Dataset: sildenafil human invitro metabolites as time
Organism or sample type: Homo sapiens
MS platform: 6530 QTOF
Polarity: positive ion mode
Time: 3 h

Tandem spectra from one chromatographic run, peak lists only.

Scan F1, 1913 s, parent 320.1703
Mass  Abundance
100.050  10000
100.095  920
100.133  293
101.050  2301
103.984  712
106.060  1991
111.906  638
122.966  696
125.063  516
127.041  859
128.941  1697
128.998  515
132.927  1802
147.984  400
156.891  522
161.058  1680
162.961  293
174.950  1716
183.913  1454
191.088  2062
191.170  345
194.928  365
213.783  293
230.174  638
230.276  400
302.142  344

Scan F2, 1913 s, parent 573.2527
Mass  Abundance
110.034  82
150.049  153
177.111  83
193.049  147
195.115  107
197.074  148
241.112  99
244.127  214
249.080  114
253.109  94
254.094  92
264.081  180
271.119  150
272.111  87
325.122  343
337.041  107
343.138  2932
345.144  207
346.136  272
414.185  122
417.214  97
430.261  96
457.213  161
486.201  80
495.219  134
501.226  1094
502.235  403
573.254  10000

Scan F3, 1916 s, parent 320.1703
Mass  Abundance
100.022  903
100.049  10000
100.926  478
101.007  326
101.982  384
104.013  1558
118.948  319
120.961  372
124.071  743
125.055  1327
128.937  1125
130.890  795
131.088  1334
137.105  848
139.088  324
148.911  1864
155.986  319
171.902  318
177.190  867
181.893  1190
184.906  535
186.943  372
202.892  1115
220.865  1807
250.100  375
289.012  424
312.256  319
316.702  319

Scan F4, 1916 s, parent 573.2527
Mass  Abundance
100.048  397
140.070  141
143.104  334
145.015  241
155.064  196
213.145  154
253.103  414
264.123  239
271.117  562
272.108  121
289.140  120
290.134  200
299.125  159
315.127  142
325.135  154
343.132  2104
343.882  130
344.135  615
345.146  530
413.168  143
430.196  115
444.941  218
456.834  124
501.224  1231
502.212  265
503.225  130
507.175  124
573.253  10000

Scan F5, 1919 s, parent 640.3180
Mass  Abundance
100.049  10000
100.089  917
103.050  4587
120.075  2184
143.062  3044
144.075  1907
159.077  1482
165.088  1340
171.067  3013
171.167  776
176.097  2458
176.149  790
186.139  2269
202.899  856
325.147  1763
367.126  1350
380.290  992
391.150  959
395.127  1768
399.114  972
405.081  1761
406.068  862
429.178  1232
451.176  1128
509.189  706
546.163  2028
573.249  4954
574.264  2505

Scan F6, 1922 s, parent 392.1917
Mass  Abundance
100.045  10000
100.087  1179
100.111  527
101.051  479
109.102  701
111.074  4695
132.900  357
144.933  1449
144.976  592
146.966  721
151.106  645
155.001  3091
155.058  328
157.899  544
186.912  583
203.026  825
241.049  417
245.221  571
248.049  408
254.803  586
257.063  1230
257.094  759
268.159  419
274.992  1274
282.781  352
291.836  532
299.190  3489
388.748  351

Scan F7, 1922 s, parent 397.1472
Mass  Abundance
108.085  2998
128.903  758
133.102  3174
134.106  1616
140.070  943
144.992  704
150.062  3811
162.047  3818
172.954  2427
173.131  2651
175.148  758
186.146  812
188.923  1257
201.876  3552
206.044  2020
209.110  1633
213.215  3113
216.216  830
232.867  10000
240.133  704
241.182  1364
253.108  4375
254.836  6499
277.320  815
291.826  869
322.217  817
331.657  695
335.017  892

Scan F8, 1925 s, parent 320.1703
Mass  Abundance
100.045  10000
100.929  3022
100.978  748
101.045  8833
101.109  783
107.090  2218
118.918  739
123.090  1831
124.032  583
125.059  2451
129.070  1721
148.941  840
148.963  533
159.893  583
171.903  602
172.947  739
173.111  592
178.150  512
186.914  2803
200.073  1229
204.930  1011
205.012  583
210.103  963
220.909  932
221.279  1147
223.867  574
225.271  1257
244.232  829

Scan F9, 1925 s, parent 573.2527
Mass  Abundance
100.046  221
113.056  179
253.106  314
271.109  253
283.154  84
287.809  74
289.130  546
315.209  66
325.130  173
343.133  2385
343.787  96
344.141  320
375.129  66
396.132  78
413.184  255
427.010  148
485.194  127
487.198  201
488.511  81
498.136  61
501.232  1843
502.240  310
502.406  55
503.229  109
503.514  75
522.701  78
539.217  76
573.251  10000

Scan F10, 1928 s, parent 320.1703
Mass  Abundance
100.048  10000
100.104  654
100.852  780
101.950  1271
101.971  441
102.854  432
103.000  214
128.950  1990
140.042  613
152.873  1042
158.908  245
160.081  407
160.884  2126
160.924  493
170.068  374
170.905  1489
173.052  204
177.021  241
212.921  207
223.157  1049
270.263  238
289.213  393

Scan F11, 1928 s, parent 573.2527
Mass  Abundance
100.047  177
151.011  95
199.081  79
208.131  78
241.188  131
253.104  171
257.104  154
271.116  956
298.837  99
325.124  121
326.139  88
343.137  2247
344.143  626
345.150  109
395.102  92
425.163  67
431.184  202
485.197  495
486.186  83
488.261  95
499.203  162
501.230  1561
502.002  77
502.239  413
507.218  83
513.298  131
521.225  147
573.250  10000

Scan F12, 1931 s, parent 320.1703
Mass  Abundance
100.045  10000
100.118  676
114.876  1011
114.918  476
120.991  879
123.110  913
128.946  991
132.964  938
140.925  2179
153.089  518
153.117  357
155.844  243
162.042  1114
168.026  374
180.102  1228
180.887  714
196.081  297
202.908  3296
208.117  1824

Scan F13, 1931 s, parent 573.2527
Mass  Abundance
134.095  132
213.170  93
214.902  184
217.107  84
254.107  127
271.110  517
328.157  144
343.138  3157
344.137  600
345.941  89
347.171  428
387.148  247
402.717  90
422.752  113
429.204  322
430.114  71
457.206  161
467.200  101
485.198  339
486.113  89
501.233  1099
502.234  314
530.260  67
535.316  95
559.387  72
567.659  123
570.511  76
573.251  10000

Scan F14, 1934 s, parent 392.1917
Mass  Abundance
100.046  10000
100.123  345
124.984  1970
145.095  526
147.073  469
164.923  713
184.175  238
189.022  4873
193.119  817
199.124  2239
200.887  1482
211.163  1499
219.109  527
228.838  484
231.082  619
232.865  1143
233.118  382
240.966  676
242.820  489
261.135  2150
268.876  1287
296.341  245
324.255  238
383.865  282

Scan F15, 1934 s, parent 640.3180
Mass  Abundance
100.047  10000
100.106  673
101.068  1150
127.032  1724
139.111  577
156.053  1526
176.926  565
183.083  861
204.090  1937
213.175  1346
227.856  1050
239.129  1458
251.153  805
282.111  920
291.957  918
357.678  614
371.955  1902
446.862  851
510.791  535
531.185  1764
551.224  629
563.261  818
563.380  573
567.166  1083
567.225  802
573.237  2223
578.370  900
583.205  538

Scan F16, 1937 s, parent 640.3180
Mass  Abundance
100.046  7593
100.094  776
101.064  2988
131.080  2372
137.072  1514
140.968  1556
141.025  535
149.090  1019
155.112  661
155.144  427
213.147  393
221.086  592
271.130  582
289.028  1289
312.140  10000
312.217  2368
312.338  1488
312.381  798
343.285  1012
352.145  391
371.188  700
470.236  670
473.189  737
501.236  544
507.160  1918
558.154  640
573.237  1522
583.321  545

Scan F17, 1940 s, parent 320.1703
Mass  Abundance
100.048  10000
107.084  260
110.974  881
111.024  226
125.059  2333
131.085  714
131.976  815
140.915  874
147.068  243
154.082  1487
164.825  784
184.898  258
186.138  321
270.837  451

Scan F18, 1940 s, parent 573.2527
Mass  Abundance
133.073  244
190.080  145
219.089  96
227.095  112
253.105  289
254.923  93
271.121  383
272.112  146
272.308  103
343.137  2451
343.769  128
343.989  107
344.139  447
369.103  138
378.727  87
430.234  236
431.515  80
444.123  96
457.192  98
486.197  138
501.228  2101
502.046  112
502.231  778
502.477  184
503.266  133
504.166  88
540.822  96
573.252  10000

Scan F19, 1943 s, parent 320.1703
Mass  Abundance
100.050  10000
100.101  1108
100.931  318
101.051  2444
107.056  572
110.880  315
117.070  727
125.058  1714
126.936  807
129.068  1044
133.179  268
139.071  891
140.953  472
158.915  1154
171.059  4548
171.129  271
175.039  1505
187.075  1152
189.095  2441
193.226  678
202.911  1537
204.938  421
213.088  364
253.890  312
260.944  324
282.943  428

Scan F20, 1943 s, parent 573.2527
Mass  Abundance
104.051  116
135.079  102
143.062  140
143.104  235
143.140  109
169.119  94
187.132  106
197.132  172
237.012  223
253.107  559
271.117  261
272.109  214
302.999  97
319.149  92
325.135  253
326.138  137
343.134  2881
344.143  591
344.818  169
345.143  179
395.195  131
413.175  116
414.168  287
458.212  115
501.232  1390
501.876  112
502.231  665
573.255  10000

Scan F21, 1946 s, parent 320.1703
Mass  Abundance
100.045  10000
100.939  896
101.043  386
101.072  339
102.027  333
108.971  316
129.922  476
133.073  928
135.080  1017
142.955  2002
143.090  428
148.968  368
152.017  535
160.959  1423
163.086  1213
164.873  486
168.082  1747
173.990  451
202.905  7671
219.099  1381
220.914  1895
260.872  1704
264.014  329
286.324  320
318.395  319

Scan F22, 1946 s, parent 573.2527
Mass  Abundance
152.051  108
154.085  487
159.078  352
165.972  243
182.036  113
183.098  187
212.100  114
247.101  181
253.100  210
271.116  402
272.110  261
299.061  253
343.133  4202
343.369  119
344.135  497
351.124  97
362.787  255
413.196  101
441.776  385
443.776  107
485.193  114
501.228  1985
502.231  468
502.531  125
503.239  296
504.260  107
522.572  168
573.253  10000

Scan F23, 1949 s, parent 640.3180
Mass  Abundance
100.047  10000
101.048  1508
143.071  2644
155.087  681
180.013  822
181.076  746
191.104  2179
217.114  1725
219.072  565
225.137  771
231.139  516
249.034  773
253.074  1147
303.109  2274
339.985  773
348.830  715
365.228  1689
383.232  573
418.883  775
439.153  938
477.128  973
502.818  972
524.795  687
525.220  605
544.143  591
565.163  1356
573.252  639
597.230  1045

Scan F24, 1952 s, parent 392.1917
Mass  Abundance
100.046  10000
105.080  529
129.095  922
142.915  854
146.060  2294
160.109  3804
193.219  649
195.135  1029
199.135  7275
199.213  865
200.880  1674
205.965  3740
213.155  621
231.947  615
251.297  529
266.129  515
274.844  628
289.143  833
329.128  1542
336.270  515
344.348  616
361.958  521

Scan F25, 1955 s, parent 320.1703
Mass  Abundance
100.047  10000
100.124  681
101.010  1100
101.052  1073
102.045  1261
112.908  756
118.913  1437
125.054  2305
127.005  2206
127.048  568
128.965  1082
136.077  4355
145.060  567
153.052  2500
156.956  3552
156.993  967
159.997  1044
164.829  4587
164.894  402
179.204  455
186.913  1389
197.853  832
202.910  1237
202.951  509
206.107  1858
212.856  1205
217.250  1030
220.916  823

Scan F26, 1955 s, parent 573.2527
Mass  Abundance
121.062  498
177.094  103
201.002  132
216.086  248
271.116  128
287.064  162
325.132  145
326.140  99
332.949  90
334.790  118
337.903  133
341.163  93
343.137  3892
343.372  96
344.133  378
345.134  579
345.899  158
356.955  218
413.180  267
475.207  163
501.234  1201
502.236  351
503.225  134
517.237  161
535.479  103
569.900  115
570.163  101
573.251  10000

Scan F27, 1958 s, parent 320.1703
Mass  Abundance
100.048  10000
101.060  1500
114.141  265
122.078  894
125.059  2993
129.068  3037
142.080  3940
152.890  3313
154.049  254
173.994  351
199.256  300
202.903  955
213.815  348
227.781  298
234.018  256
235.080  598
244.000  402
246.870  299
263.066  595
286.266  299
298.090  951

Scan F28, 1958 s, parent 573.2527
Mass  Abundance
100.046  257
100.070  92
115.077  86
135.081  112
143.971  118
197.078  193
197.125  83
253.105  202
261.104  217
271.122  1259
271.217  81
325.117  214
341.114  224
343.136  3445
344.136  722
366.736  70
385.172  88
453.173  69
485.216  247
486.183  130
498.983  70
501.230  2001
502.233  440
517.209  88
570.610  89
573.253  10000

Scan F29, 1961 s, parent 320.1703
Mass  Abundance
100.045  10000
100.875  865
101.068  593
102.995  1472
105.076  340
112.925  2262
113.071  2637
121.070  497
125.056  1504
130.171  277
141.058  477
145.022  912
160.917  1080
171.031  1200
188.902  948
191.148  340
191.830  907
193.100  802
201.878  1015
202.909  460
208.228  248
210.920  1106
220.914  706
223.122  460
243.140  368
270.753  215

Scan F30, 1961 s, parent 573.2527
Mass  Abundance
125.056  158
161.090  96
171.056  288
187.136  213
211.091  177
218.115  169
232.912  81
253.102  105
254.111  85
271.126  287
303.115  120
325.136  143
326.133  141
343.136  3831
344.138  577
346.142  133
363.790  163
413.758  92
429.197  91
430.210  186
457.201  237
486.218  102
501.229  958
502.232  339
517.252  90
518.187  101
573.252  10000
